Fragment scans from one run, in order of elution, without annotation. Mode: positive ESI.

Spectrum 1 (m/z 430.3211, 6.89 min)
m/z (Th),I(rel)
85.1038,8
89.0587,10
133.0856,9
141.1601,11
144.0850,10
165.1303,10
188.1056,11
199.1752,10
214.9251,9
229.8314,9
232.1366,16
311.2950,25
311.3229,8
312.2977,11
313.2962,5
323.1616,5
325.3343,10
329.1932,6
330.1822,12
340.3446,8
371.2503,8
378.2040,9
394.1103,6
395.4334,8
404.8898,8
406.2189,8
410.3643,8
411.2870,8
419.9680,8
420.0345,5
420.2929,11
423.7898,6
428.2787,7
428.8137,8
430.3211,100

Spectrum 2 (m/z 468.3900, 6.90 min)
m/z (Th),I(rel)
86.1026,45
89.0564,44
111.1191,45
113.1336,48
114.0765,46
133.0889,39
134.0961,48
140.0663,64
153.0911,46
161.1339,40
171.1829,40
191.1441,47
223.1658,33
239.1429,38
240.2324,31
254.1361,46
269.1937,43
274.1939,46
279.2269,37
283.1829,54
332.9464,46
351.2495,37
353.2119,33
360.2745,42
371.7369,35
414.8991,39
421.3582,33
430.9486,40
431.6877,43
450.2422,38
451.3604,100
452.3614,49
461.8187,37
462.3297,39
465.3970,33
468.3945,70

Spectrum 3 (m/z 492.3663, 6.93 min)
m/z (Th),I(rel)
89.0573,100
107.0908,46
131.0705,43
133.0863,70
134.0874,32
135.0005,40
167.9909,34
169.0852,41
177.1089,34
223.0588,44
233.1918,33
243.1405,51
251.2068,29
265.1676,41
273.6971,37
283.2340,47
313.3067,30
316.2976,37
321.2596,40
335.2987,31
337.1395,29
342.7841,44
363.0494,35
371.2273,38
384.2415,33
395.2278,46
410.2152,34
440.8556,35
456.3350,46
483.8429,36
484.3435,54
484.8413,50
485.8504,39
487.3238,40
490.3169,54
492.3721,47

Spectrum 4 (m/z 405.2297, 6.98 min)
m/z (Th),I(rel)
113.1293,51
133.0832,60
156.1115,52
189.1238,38
198.2391,6
229.0724,38
250.1711,34
289.1493,15
296.1856,67
299.1730,29
307.1720,52
325.2703,100
343.2073,60
345.2358,43
364.1940,69
368.3257,47
375.2443,40
376.2539,64
385.8386,38
386.8467,54
391.3601,54
396.7823,54

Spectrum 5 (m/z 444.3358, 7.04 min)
m/z (Th),I(rel)
117.0964,23
123.0780,22
133.0099,26
133.0903,23
140.0734,15
151.0955,25
155.1073,17
189.1157,14
191.1799,15
199.0097,20
211.1473,15
213.1277,21
232.9369,18
251.9668,22
265.2551,11
283.2574,15
311.2621,9
325.0942,13
326.8960,20
347.3102,20
348.3214,34
364.3288,22
372.2545,14
374.6825,20
380.3293,11
409.2656,7
416.8936,17
423.1842,16
427.3164,21
428.8136,8
429.3077,13
439.8377,8
441.6615,19
442.2592,23
442.7944,17
444.3348,100

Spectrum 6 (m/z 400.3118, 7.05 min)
m/z (Th),I(rel)
109.1081,56
117.0748,51
123.9595,48
159.0638,69
173.0973,31
223.1420,34
229.0725,42
268.1965,45
292.2542,19
296.2986,36
308.2497,39
311.2972,38
341.1996,51
341.3135,25
359.2451,43
361.2449,22
365.2762,28
367.1860,42
380.3255,34
381.9827,32
390.3385,39
391.2424,54
397.8802,51
398.2689,68
398.3601,40
398.4077,11
400.3137,100

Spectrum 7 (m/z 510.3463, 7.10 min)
m/z (Th),I(rel)
89.0625,12
103.0745,15
107.0724,14
133.0833,33
149.1324,12
155.0949,14
164.1228,13
177.1152,19
200.0572,13
211.1676,12
221.1214,17
222.1365,12
228.1528,13
237.1489,11
247.1370,17
283.9371,17
284.2722,12
295.2491,18
311.2934,100
311.3842,18
312.3009,25
315.2873,18
327.2068,17
333.2925,13
353.2419,12
364.3043,17
381.3279,16
382.7797,14
441.1605,12
458.7778,18
465.0627,12
491.3697,14
493.3723,14
507.2765,18
508.3247,12
510.3423,96

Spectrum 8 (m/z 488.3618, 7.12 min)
m/z (Th),I(rel)
89.0625,23
102.8707,23
121.0968,19
133.0869,27
135.0698,10
153.0887,23
160.1765,9
169.0827,21
173.0921,21
175.1487,25
177.1169,22
183.1331,19
193.9578,25
199.0883,14
236.1397,24
267.1721,17
275.2912,16
323.2688,23
326.9105,10
335.1423,9
335.9726,10
346.1713,14
391.3411,45
395.3307,12
407.3376,18
408.3814,19
416.1716,14
431.2046,11
437.0406,8
442.1464,14
448.5187,28
464.8998,24
469.3380,14
471.3471,16
481.8495,12
488.3628,100

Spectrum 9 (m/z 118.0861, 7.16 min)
m/z (Th),I(rel)
98.9547,19
118.0870,100

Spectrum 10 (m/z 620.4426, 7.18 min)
m/z (Th),I(rel)
127.1090,22
128.1129,14
201.1271,19
230.1963,14
251.1818,16
268.9786,16
277.2507,17
283.2074,15
309.2804,16
317.2036,12
343.8415,12
347.3856,14
366.2726,12
367.1786,14
388.2325,13
389.9422,14
399.2536,13
435.1768,19
453.2424,16
461.8189,20
504.7501,15
540.4603,13
540.5250,15
560.2943,18
565.8936,17
575.0526,17
589.5829,14
600.4351,13
601.2050,13
603.4346,13
603.8644,22
616.4695,13
617.4181,16
617.4988,28
618.4518,14
620.4410,100

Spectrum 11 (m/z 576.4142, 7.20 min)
m/z (Th),I(rel)
107.0847,23
112.1210,27
123.1156,18
133.0912,24
175.0330,20
183.1143,20
229.1930,19
240.1801,26
245.1348,17
263.1581,24
283.2743,28
299.2765,26
303.1787,17
311.1992,18
326.2603,18
337.0047,30
337.1032,22
341.1852,26
364.1830,18
373.2795,22
397.3422,91
398.3723,24
416.2772,27
456.1673,23
473.3217,28
479.3882,23
480.4189,20
490.3524,18
496.4164,64
497.4403,24
535.3610,19
536.4194,20
557.4182,20
574.2758,19
574.4340,21
576.4176,100

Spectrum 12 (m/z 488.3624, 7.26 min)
m/z (Th),I(rel)
89.0624,19
123.1199,14
133.0993,11
134.1011,10
161.1364,16
183.1168,13
185.1372,8
187.1443,18
201.1608,12
217.1193,12
219.2069,9
226.9442,10
240.9168,12
283.2640,8
290.9302,18
297.1444,8
299.2246,10
300.2089,13
316.8493,11
338.3340,13
346.0268,14
352.8010,13
360.3385,11
390.8924,11
422.1787,11
423.3272,16
427.0369,14
436.2262,16
436.9365,14
444.3267,13
466.5340,8
467.3454,9
468.3503,19
485.1097,16
486.5755,14
488.3690,100

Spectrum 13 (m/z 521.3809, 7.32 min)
m/z (Th),I(rel)
89.0605,54
102.0015,61
124.0813,58
133.0860,64
133.1039,36
134.0873,41
151.0906,37
155.1840,34
177.1089,40
193.0065,36
210.1230,59
231.2197,45
287.1720,43
301.2190,33
333.1544,30
371.2158,59
378.3315,44
383.7525,37
397.3014,46
406.2632,45
406.7679,33
415.2473,48
436.8867,33
439.3667,41
457.8031,38
459.2930,33
460.2905,38
467.3417,48
474.2993,35
491.8764,49
512.8853,66
513.0280,31
513.3640,50
513.8749,59
515.3591,100
519.3290,44

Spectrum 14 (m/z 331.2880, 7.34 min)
m/z (Th),I(rel)
91.0508,59
93.0362,32
96.0900,47
99.1150,42
105.0333,31
123.1155,34
149.0592,35
151.1504,25
159.1365,30
159.9727,23
167.1469,28
181.2119,25
191.8842,26
212.2406,37
219.1334,21
219.2099,55
221.2278,30
239.2305,55
240.2354,34
240.2570,50
257.2545,27
258.9279,35
271.8257,22
282.9430,28
304.2247,30
310.1548,32
313.2682,100
314.2805,36
315.1214,23

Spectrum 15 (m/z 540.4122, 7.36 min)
m/z (Th),I(rel)
85.0654,36
119.0817,22
121.0990,25
124.0814,32
132.9871,23
133.0866,23
135.1161,34
159.1366,20
181.1290,27
210.1895,27
219.1453,28
239.1491,25
245.1379,22
257.1271,20
271.9995,19
291.2221,29
317.2036,25
329.2402,23
439.2587,20
444.2852,20
463.3111,22
471.3041,35
473.2698,26
482.3079,24
491.3875,24
498.5034,25
508.3652,26
520.2444,26
522.7184,21
523.4129,21
524.3741,22
524.4286,30
525.3761,22
528.0085,21
538.8531,31
540.4072,100

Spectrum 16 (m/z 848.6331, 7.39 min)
m/z (Th),I(rel)
121.0618,19
125.0999,17
133.0855,45
141.1626,15
148.9359,14
153.0912,17
177.1129,15
184.8941,18
200.1501,22
219.1218,16
221.1304,18
223.1451,19
253.1137,19
277.1746,14
285.2788,29
332.8464,19
355.1539,18
355.9111,14
365.1891,14
377.2267,20
389.7028,20
405.2421,14
407.1091,18
467.3464,16
497.3590,18
509.3564,21
519.3516,17
562.4515,27
652.1844,16
708.5415,15
731.1608,18
753.3441,21
808.0189,19
813.0616,17
831.5977,25
848.6241,100

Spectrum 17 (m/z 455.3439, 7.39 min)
m/z (Th),I(rel)
85.1021,46
97.0635,46
102.0658,68
125.0554,56
127.1516,63
133.0820,84
140.0758,70
167.1599,48
179.1733,56
184.8914,57
196.9791,54
210.1203,46
211.1157,74
219.1424,68
223.2194,60
247.2371,51
297.1241,70
305.1654,69
329.3052,51
340.2015,61
347.1671,53
348.7282,66
352.3310,49
377.2151,59
398.1541,79
402.9244,50
405.3302,48
408.1808,50
414.2720,46
435.3815,60
446.8356,78
447.3377,53
447.8372,47
453.2932,50
453.3546,100
455.3451,68

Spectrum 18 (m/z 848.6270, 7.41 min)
m/z (Th),I(rel)
81.0651,9
87.0441,10
89.0606,11
111.1170,10
113.1294,10
133.0846,29
133.1063,11
146.9097,9
167.1033,10
227.2092,8
263.1452,9
265.1688,9
289.1801,8
311.2939,11
329.3062,17
330.3521,9
381.9985,8
386.0890,9
397.7813,11
433.3250,9
453.3439,15
479.3350,8
483.2601,9
497.3678,9
513.3571,9
578.1124,10
598.7800,8
675.9894,9
800.0201,9
807.7702,17
808.0696,9
809.0137,13
831.5904,9
831.6342,8
844.8026,11
848.6305,100

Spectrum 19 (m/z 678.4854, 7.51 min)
m/z (Th),I(rel)
113.0575,29
161.1315,22
177.1143,33
189.1596,18
200.9524,17
266.1690,20
294.1299,22
296.2475,34
311.2974,17
317.2000,19
361.2867,24
363.2845,30
365.1815,18
366.0938,20
368.2917,25
392.2538,19
398.2651,19
421.2483,17
422.2526,21
432.4937,16
435.1892,22
440.3217,18
449.3824,17
474.0875,17
561.7398,20
599.3931,19
606.4269,22
625.3362,20
625.4208,22
641.0331,20
642.3222,27
661.4159,19
675.5427,28
676.3616,19
676.4733,32
678.4800,100

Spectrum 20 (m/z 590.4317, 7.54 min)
m/z (Th),I(rel)
134.1404,4
171.1336,4
177.1143,5
181.0836,5
191.1030,4
218.9629,3
281.1703,3
288.9198,3
298.1427,3
309.1371,3
317.1646,3
333.2780,4
389.2594,3
399.2434,4
402.2103,4
432.8948,5
446.3617,3
450.1286,3
451.2934,4
460.2737,4
477.3090,3
519.3334,4
528.7854,3
540.2153,4
543.9691,4
556.8363,3
557.3900,4
570.4556,7
581.3289,4
587.3405,3
587.4657,4
588.2996,3
588.4808,5
588.5166,3
588.5538,4
590.4328,100

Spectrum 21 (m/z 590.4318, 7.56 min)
m/z (Th),I(rel)
116.0789,17
128.1083,15
134.0850,18
153.0886,17
169.0800,16
171.1023,15
177.1089,17
193.0922,21
207.1025,17
221.1391,14
221.9587,23
223.0915,13
224.9809,13
226.9592,20
251.1659,17
308.1380,13
331.2920,23
347.2668,17
395.3385,17
412.3963,17
415.2676,18
429.2665,23
460.3416,28
472.3358,15
503.1075,15
507.4061,19
509.3739,21
510.4377,17
520.0717,18
520.3801,15
529.3074,15
530.2855,18
562.0410,15
578.3893,20
585.9485,23
590.4280,100

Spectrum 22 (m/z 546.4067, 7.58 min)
m/z (Th),I(rel)
97.1007,19
150.9074,17
167.0827,16
176.1578,20
191.0755,12
200.0994,13
203.1763,14
214.1419,11
215.1030,18
247.9346,12
260.0361,15
267.0941,21
269.1318,13
283.2710,10
287.1856,17
289.1936,12
311.2868,21
317.8943,13
354.1917,15
380.2908,11
432.7955,11
436.7831,15
449.3792,34
450.3637,16
451.9186,12
466.4013,14
467.4078,15
481.7405,14
518.7129,9
529.0917,13
539.5132,13
543.0513,14
543.4406,13
543.5472,12
544.3400,13
546.4048,100

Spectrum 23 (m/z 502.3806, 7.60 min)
m/z (Th),I(rel)
95.0450,12
133.0833,9
146.9121,7
158.9636,9
171.1153,10
197.1213,6
202.1264,8
210.1260,13
211.2369,10
231.1231,7
243.1747,8
245.1503,12
253.2053,9
265.2584,2
312.2661,3
374.2787,10
379.3222,11
384.8712,13
406.3472,8
450.3015,10
456.1927,10
467.3419,9
468.1717,8
481.3565,10
482.3253,9
490.2951,8
494.3354,6
495.1534,7
498.7475,9
499.2848,17
500.3159,6
500.4004,6
500.4804,5
502.3772,100

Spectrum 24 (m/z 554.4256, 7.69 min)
m/z (Th),I(rel)
89.0624,16
133.0850,29
146.0555,22
155.0973,16
177.1115,24
211.1328,16
216.9172,15
221.1361,18
242.8461,15
249.1975,20
260.9022,15
261.1430,12
271.2654,13
283.1737,15
302.8221,17
326.2206,15
327.2087,14
348.2010,13
377.2225,18
381.2758,19
403.3551,14
448.9018,13
506.3633,15
509.3424,22
509.4008,17
528.4879,18
534.7858,13
536.3683,13
536.9947,17
537.4376,25
539.4422,13
548.0797,16
549.0481,22
551.3495,13
552.9164,18
554.4209,100

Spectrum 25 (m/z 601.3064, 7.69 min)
m/z (Th),I(rel)
89.0605,17
117.0920,17
121.1186,15
133.0866,18
138.1273,16
175.0881,16
177.1142,25
179.0853,22
221.1450,22
233.1766,21
234.9985,21
269.6994,20
311.1498,17
348.8170,23
355.2435,17
363.3183,19
389.3454,16
393.4119,17
397.1033,16
399.3248,37
404.8977,27
425.9573,24
439.3625,17
466.8777,15
469.0235,16
471.1678,32
489.1906,18
496.4191,18
527.2319,16
528.4011,17
545.2745,16
546.3776,17
582.4362,19
599.4535,28
599.4996,16
601.3091,100

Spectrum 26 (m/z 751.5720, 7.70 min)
m/z (Th),I(rel)
101.0940,24
115.1117,38
119.0860,23
157.1241,46
173.1544,32
175.1329,60
197.0793,32
219.1246,25
243.1777,66
244.1676,28
256.2383,25
270.7091,24
272.1994,23
281.2068,27
291.2185,24
297.8336,29
333.3649,25
365.3180,29
386.2997,46
409.9938,25
412.8688,27
413.2364,27
436.0021,24
463.3535,29
585.4049,34
606.3041,23
614.7477,32
635.3828,25
652.4529,23
687.7203,26
730.5152,27
743.0649,51
743.9010,29
746.6905,24
749.4073,100
751.5704,60

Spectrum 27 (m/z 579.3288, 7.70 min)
m/z (Th),I(rel)
107.0826,21
133.0879,29
137.0966,18
145.1248,24
146.1276,18
179.0720,22
180.9864,18
191.0067,25
198.9928,18
216.9976,35
219.0039,20
223.0796,19
235.0046,18
235.0289,27
236.0038,26
241.8960,26
262.9948,100
294.1093,18
305.8670,31
371.2464,19
384.9919,17
392.9074,24
393.1281,17
394.1299,36
431.1879,17
440.8555,17
450.1900,33
461.2762,18
506.2738,23
509.0688,18
520.9697,27
524.3010,26
528.8856,20
531.8614,22
577.4860,20
579.3251,31

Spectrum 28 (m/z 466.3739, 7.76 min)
m/z (Th),I(rel)
109.1020,38
114.1382,32
117.0900,31
125.0333,25
133.0868,25
178.1264,20
181.0863,21
183.2166,29
191.1498,27
195.1031,22
201.1131,24
229.9793,25
239.1495,22
240.1433,22
271.2723,24
272.2588,20
277.2144,25
326.8245,29
328.8942,19
332.8066,24
350.8476,25
363.2582,21
367.2740,24
376.7675,28
419.1540,20
421.3473,46
422.3590,20
423.2011,22
429.3658,25
430.2066,19
433.3129,19
448.3465,25
449.3817,50
450.3881,29
464.5316,21
466.3710,100

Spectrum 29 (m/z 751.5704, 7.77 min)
m/z (Th),I(rel)
107.0704,53
115.1108,36
117.0965,89
124.0770,53
145.8779,54
173.1511,100
174.1505,42
231.1942,40
232.1914,34
261.2141,64
261.7284,55
269.9806,42
271.1774,40
283.2510,39
289.2884,46
298.7542,44
301.7164,53
307.1586,40
311.2169,35
327.7776,58
341.7805,37
343.9965,48
345.2364,35
438.3553,48
503.9557,44
511.3820,36
529.3115,43
540.4189,41
680.4472,37
707.2829,46
721.4639,53
734.6699,39
743.0347,56
743.5604,45
749.4481,48
751.5644,92

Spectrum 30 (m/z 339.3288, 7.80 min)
m/z (Th),I(rel)
82.9464,76
95.0858,51
97.1027,55
101.0601,100
112.1147,55
141.1626,50
150.1319,44
153.1257,54
163.1490,46
185.1522,78
187.1500,51
195.1809,100
198.8529,54
208.0594,92
217.1957,50
238.2309,63
255.2690,72
270.9777,41
280.7173,76
280.8006,58
303.3069,73
320.8396,35
321.3241,53
337.1034,41

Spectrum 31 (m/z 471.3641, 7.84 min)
m/z (Th),I(rel)
135.1160,37
149.1299,35
184.8912,29
240.1615,22
248.1975,41
274.3091,34
288.2105,20
302.0511,18
359.2979,28
360.2896,27
366.7747,36
378.0609,25
401.3016,33
419.2471,21
436.3011,31
437.3357,34
437.3654,23
438.4214,22
448.1651,17
451.3903,23
452.3200,39
465.7444,15
469.3907,37
471.3675,100

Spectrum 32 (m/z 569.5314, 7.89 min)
m/z (Th),I(rel)
87.0478,29
89.0606,29
117.0341,20
127.0754,20
172.1154,21
173.0922,23
181.0809,26
182.0935,25
185.1483,22
233.0797,28
241.1639,33
250.1904,23
255.1736,33
260.1387,22
271.2297,19
309.1720,21
312.3049,25
317.2532,36
327.2018,27
327.2809,25
331.2182,26
331.2446,34
353.1935,22
355.2251,20
409.3262,23
416.9508,22
423.3318,22
505.3577,22
507.3394,31
528.9911,28
531.3270,38
531.4493,27
539.4857,26
551.3568,20
551.3987,19
569.5333,100

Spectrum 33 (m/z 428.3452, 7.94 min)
m/z (Th),I(rel)
90.9768,8
113.0955,9
165.9078,7
177.1247,8
197.9958,5
212.1537,5
214.2116,6
219.0510,8
226.9420,11
320.2626,8
324.3311,6
325.3415,9
329.1750,8
333.0311,5
383.3203,6
393.8142,5
412.7032,10
420.4242,4
421.3092,9
425.3543,6
426.0434,4
426.3471,4
428.3428,100

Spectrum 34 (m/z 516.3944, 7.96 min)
m/z (Th),I(rel)
83.0478,46
89.0569,51
90.9731,49
99.0755,44
125.0910,47
137.0944,40
151.0736,39
161.1189,50
177.1117,55
184.8887,41
188.1030,77
227.1342,58
242.1498,41
243.1221,87
243.1624,43
244.1275,50
264.7828,43
313.2783,87
349.0774,36
371.2545,81
403.2877,36
415.7624,42
435.3221,53
453.3568,44
459.2977,50
462.8877,60
481.3558,98
481.3940,64
482.3517,43
483.3743,100
489.8729,37
500.3473,35
507.3664,43
507.8725,59
513.3618,45
516.3892,78

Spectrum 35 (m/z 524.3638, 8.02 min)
m/z (Th),I(rel)
83.0459,10
120.8562,12
123.0406,11
133.0871,11
134.0874,13
143.1059,10
159.1089,11
168.9818,12
209.1531,10
211.0942,13
242.8462,12
265.1183,19
267.1228,11
267.1526,12
283.1672,11
310.2804,10
311.1797,10
313.2704,21
314.3315,11
363.0268,11
363.7392,12
377.3269,11
379.9031,11
381.3235,15
399.3130,11
441.3525,10
464.0429,9
479.3901,11
480.4077,14
489.3711,11
507.4333,18
521.3442,36
522.3504,21
522.3874,35
522.7637,14
524.3624,100

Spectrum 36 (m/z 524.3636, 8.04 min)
m/z (Th),I(rel)
109.0977,14
133.0838,17
147.1145,17
171.1074,18
186.0607,19
205.1360,11
208.1824,18
209.0840,22
211.0968,14
231.1260,24
245.2061,14
267.1166,16
285.2885,14
314.2785,13
316.1703,12
322.2365,17
324.2022,20
336.7380,18
353.1931,13
366.8317,21
381.3223,12
437.4352,11
438.8459,19
463.1395,12
465.3282,12
479.3955,13
480.3923,16
486.2578,11
507.4290,11
521.3410,42
522.0955,13
522.1318,13
522.3497,56
522.4634,15
522.7634,11
524.3614,100

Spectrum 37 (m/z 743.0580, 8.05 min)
m/z (Th),I(rel)
75.0419,14
115.1121,100
116.1177,15
117.0897,30
133.0878,18
173.1519,41
175.1330,43
177.1432,23
191.1594,15
203.1676,23
204.9880,15
214.1517,17
223.1271,16
227.1996,14
231.1938,14
241.1998,18
261.1526,15
261.2008,17
269.7418,17
270.2267,15
279.7219,16
291.2437,16
298.7415,20
299.2452,16
301.0603,15
309.1437,14
327.7591,14
366.2874,16
389.3492,16
427.3040,15
456.7869,19
483.3470,16
485.3552,15
551.4261,14
580.4659,14
740.4818,17

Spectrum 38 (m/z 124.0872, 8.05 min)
m/z (Th),I(rel)
124.0854,100

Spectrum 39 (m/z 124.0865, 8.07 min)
m/z (Th),I(rel)
78.4042,39
124.0880,100

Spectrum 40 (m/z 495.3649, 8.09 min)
m/z (Th),I(rel)
95.0450,14
140.0617,8
142.1302,13
143.1084,15
151.1102,11
158.9661,11
239.1246,9
288.9334,8
313.2706,22
348.3645,8
355.2663,10
365.3297,14
381.2820,26
382.3055,6
410.3000,10
421.2646,9
426.8771,9
427.9786,17
433.2299,6
438.3842,9
439.3129,8
443.8369,13
445.3711,14
447.6689,10
453.3270,9
455.1319,13
457.3824,7
457.9948,12
461.0033,8
480.3976,8
481.3828,7
483.3913,13
492.3662,7
493.3504,7
493.6684,8
495.3648,100

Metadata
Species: Homo sapiens
MS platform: maXis
Treatment: common beauty products applied
Material: skin swab, Foot
Time: week 5.5
Method: C18 positive ESI, maXis Q-TOF
Clinical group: healthy
Study: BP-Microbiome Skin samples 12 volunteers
